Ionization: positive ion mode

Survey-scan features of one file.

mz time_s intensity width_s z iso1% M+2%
577.162 305 7.0e2 4 1 30 10
625.184 306 4.4e2 4 1 30 -
741.212 307 9.9e2 4 1 37 11
595.176 307 7.4e1 9 - - -
801.230 308 2.1e2 4 1 42 -
787.215 309 6.1e1 4 - - -
771.225 310 8.9e2 4 1 40 11
639.203 310 8.1e1 3 1 38 -
799.188 310 7.0e1 4 - - -
128.956 312 5.1e1 30 - - -
353.092 314 4.4e2 4 1 21 -
859.203 315 6.7e2 3 1 41 -
1038.189 317 1.0e2 4 1 86 -
493.125 317 4.4e3 4 - - -
985.274 317 1.7e3 4 1 48 17
494.138 317 1.6e3 5 - - -
495.150 317 3.9e2 5 - - -
331.085 317 9.7e1 4 1 23 -
492.138 318 1.1e2 3 - - -
522.251 318 5.8e1 4 - - -
829.196 318 1.3e2 7 - - -
522.259 318 5.3e1 6 - - -
955.258 319 7.2e1 4 - - -
463.131 319 4.6e2 4 1 26 8
214.184 319 1.5e2 3 - - -
588.091 319 6.2e1 5 - - -
845.224 320 5.3e1 4 - - -
520.242 325 6.0e1 8 - - -
744.227 329 9.5e1 4 - - -
831.244 330 4.6e2 3 1 40 14
493.140 330 5.3e2 5 1 29 7
745.209 331 1.3e2 4 - - -
331.085 331 5.6e1 4 - - -
719.229 331 9.5e2 4 1 37 11
515.165 331 3.0e2 4 1 35 -
759.221 331 7.4e1 3 - - -
689.215 332 7.1e2 4 1 37 10
754.267 332 1.1e2 4 1 40 -
130.970 335 5.5e1 53 - - -
659.204 337 1.4e2 4 - - -
599.315 338 7.1e1 3 - - -
719.221 338 1.1e2 4 - - -
720.241 339 5.1e1 4 - - -
801.234 339 3.7e2 4 1 39 -
567.185 341 1.0e2 5 - - -
689.217 342 7.6e2 4 1 33 9
579.141 343 5.4e1 3 - - -
411.045 346 2.8e2 4 - - -
579.142 348 1.2e2 6 1 28 -
557.173 350 2.9e2 4 1 36 -
237.961 353 6.5e1 4 - - -
659.208 364 7.7e1 4 - - -
690.220 367 7.1e1 6 - - -
689.219 367 1.6e2 6 1 44 -
113.968 367 5.7e1 86 - - -
130.970 371 5.6e1 18 - - -
158.965 372 1.1e2 76 - - -
557.175 373 9.1e1 5 - - -
128.955 374 5.4e1 35 - - -
689.218 375 6.5e1 6 1 48 -
431.140 379 5.3e1 5 - - -
778.237 382 6.6e1 4 1 66 -
796.275 383 3.5e2 4 1 41 -
558.174 383 2.4e2 5 - - -
761.237 383 1.6e3 5 1 37 11
557.172 383 7.2e2 6 1 31 8
547.292 383 6.1e1 4 - - -
801.232 384 1.4e2 6 - - -
873.191 384 1.2e2 6 - - -
130.969 385 6.4e1 17 - - -
141.963 386 5.4e1 20 - - -
128.956 389 5.3e1 20 - - -
130.968 389 5.3e1 4 - - -
128.956 412 6.5e1 17 - - -
141.962 419 5.5e1 5 - - -
130.970 420 6.9e1 67 - - -
113.967 421 6.4e1 43 - - -
331.087 423 3.2e2 7 1 21 -
527.158 424 1.6e2 5 1 36 -
141.964 424 5.0e1 16 - - -
710.379 427 2.6e2 5 1 63 21
713.389 427 9.7e1 3 1 37 -
266.064 427 5.4e1 5 - - -
275.205 428 4.6e2 7 1 22 -
351.220 428 2.0e2 5 - - -
364.139 428 1.6e2 7 1 27 -
294.220 428 7.9e1 5 - - -
383.162 428 7.3e1 4 - - -
149.134 428 5.2e1 5 - - -
186.963 435 5.0e1 8 - - -
527.163 436 9.8e1 6 - - -
128.954 445 6.3e1 26 - - -
113.967 445 5.9e1 22 - - -
165.132 449 6.3e1 10 - - -
277.221 453 2.1e2 10 - - -
307.093 453 9.4e1 5 - - -
296.239 453 8.1e1 6 - - -
266.063 453 7.9e1 5 - - -
366.156 453 7.3e1 5 - - -
714.410 453 3.3e2 5 1 67 21
295.232 453 3.1e2 7 - - -
353.236 453 2.1e2 8 1 22 3
195.141 453 2.1e2 8 - - -
385.175 453 8.5e1 9 - - -
149.135 454 8.4e1 7 - - -
266.066 454 8.3e1 7 - - -
719.411 454 5.1e1 7 - - -
387.172 454 5.8e1 5 1 28 -
612.306 454 5.5e1 6 - - -
598.326 458 2.2e2 6 - - -
483.244 459 1.7e2 6 - - -
599.331 459 1.4e2 5 1 35 47
279.097 459 1.2e2 11 - - -
482.241 459 3.1e2 7 - - -
162.142 459 6.2e1 6 - - -
179.144 460 4.3e2 9 1 18 -
197.158 460 1.3e2 8 - - -
269.090 460 1.2e2 10 1 24 86
601.339 460 7.3e1 4 - - -
161.134 460 3.5e2 8 - - -
485.251 460 6.2e1 7 - - -
119.087 460 5.5e1 6 - - -
238.070 461 1.1e2 8 - - -
271.092 461 6.9e1 7 - - -
130.972 466 5.1e1 6 - - -
141.961 469 5.4e1 5 - - -
301.259 472 8.8e1 12 1 31 -
639.255 473 6.1e1 3 - - -
549.314 473 3.1e2 12 1 33 11
531.298 473 7.8e1 4 - - -
257.231 474 6.1e1 7 - - -
567.323 474 1.6e2 10 1 27 -
638.247 474 9.6e1 11 - - -
283.249 474 5.2e1 11 - - -
301.254 475 7.8e1 4 - - -
531.307 475 6.6e1 9 1 42 -
639.260 475 6.3e1 3 - - -
186.962 477 5.5e1 22 - - -
158.965 479 1.4e2 40 - - -
113.967 479 6.7e1 31 - - -
301.262 479 6.4e1 6 - - -
128.957 484 5.0e1 5 - - -
130.970 486 6.5e1 71 - - -
128.955 487 5.2e1 19 - - -
113.967 493 7.2e1 67 - - -
141.962 497 5.4e1 7 - - -
141.966 501 5.5e1 4 - - -
128.955 502 5.5e1 19 - - -
141.963 511 5.8e1 23 - - -
186.959 511 5.3e1 6 - - -
186.964 517 5.5e1 11 - - -
158.965 524 1.4e2 113 1 8 -
128.955 527 6.0e1 23 - - -
186.961 529 5.1e1 17 - - -
389.196 539 5.1e1 13 - - -
474.257 540 1.1e2 11 - - -
790.389 541 6.2e1 5 - - -
387.185 541 8.4e2 19 1 28 -
404.216 541 1.3e2 7 1 21 -
105.072 541 1.1e2 19 - - -
121.068 541 8.5e1 14 - - -
432.246 542 1.4e2 21 1 24 -
409.170 542 1.1e2 10 - - -
267.130 543 6.3e1 3 - - -
130.968 543 5.0e1 12 - - -
267.129 546 5.3e1 7 - - -
418.231 549 1.3e2 22 - - -
141.962 550 5.4e1 10 - - -
404.215 550 6.0e1 10 - - -
474.260 552 5.6e1 8 - - -
113.968 566 6.3e1 48 1 13 27
128.954 566 5.8e1 6 - - -
186.961 572 5.1e1 14 - - -
186.961 593 5.6e1 7 - - -
415.219 597 5.9e1 7 - - -
353.274 610 1.1e2 10 - - -
497.313 610 5.0e1 4 1 29 -
699.368 611 5.1e1 4 - - -
158.965 617 9.3e1 48 - - -
520.291 621 9.2e1 3 - - -
113.967 626 5.3e1 36 - - -
730.292 626 6.8e1 9 - - -
353.278 628 1.7e2 7 1 31 -
335.264 628 6.1e1 12 - - -
699.371 630 6.2e1 13 - - -
476.284 633 2.2e2 13 - - -
477.285 634 6.0e1 14 - - -
518.330 635 6.8e2 14 1 31 -
186.964 637 5.3e1 6 - - -
353.278 639 7.0e1 4 - - -
277.222 651 1.6e2 24 1 22 -
487.263 656 5.6e1 4 - - -
333.249 658 2.7e2 27 - - -
487.251 658 6.0e1 9 - - -
505.263 659 7.2e1 27 - - -
113.968 660 5.2e1 28 - - -
158.965 665 7.7e1 65 - - -
479.302 665 1.2e2 4 - - -
579.291 667 1.2e2 8 - - -
522.303 673 2.1e2 8 - - -
